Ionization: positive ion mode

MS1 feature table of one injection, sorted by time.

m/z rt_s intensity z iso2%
159.970 28 9.1e0 - -
145.927 30 1.2e1 - -
111.982 31 5.1e0 - -
100.935 31 3.0e0 - -
262.868 31 6.1e0 - -
112.956 32 8.1e0 - -
149.028 33 4.1e0 - -
118.946 33 8.1e0 - -
107.955 33 6.8e0 - -
112.966 34 5.1e0 - -
102.012 34 5.1e0 - -
263.873 34 4.1e0 - -
128.956 35 3.4e1 - -
196.909 35 2.0e0 - -
281.064 36 6.1e0 - -
126.958 36 4.3e0 - -
102.094 36 4.1e0 - -
149.951 37 6.1e0 - -
114.974 37 8.6e0 - -
139.022 37 5.1e0 - -
128.037 38 3.0e0 - -
143.964 39 1.7e1 - -
155.008 39 5.1e0 - -
145.943 40 1.8e1 - -
186.965 42 1.2e1 - -
557.856 42 3.1e1 - -
117.949 42 3.1e1 - -
263.935 42 2.6e1 - -
675.819 42 1.6e1 - -
132.997 42 1.6e1 - -
684.829 42 1.4e1 - -
308.892 42 1.0e1 - -
784.819 42 8.1e0 - -
101.026 42 7.1e0 - -
441.877 43 3.5e1 - -
123.045 43 3.4e1 - -
110.268 43 2.1e1 - -
329.899 43 1.7e1 - -
443.877 43 3.2e1 - -
498.914 43 2.3e1 - -
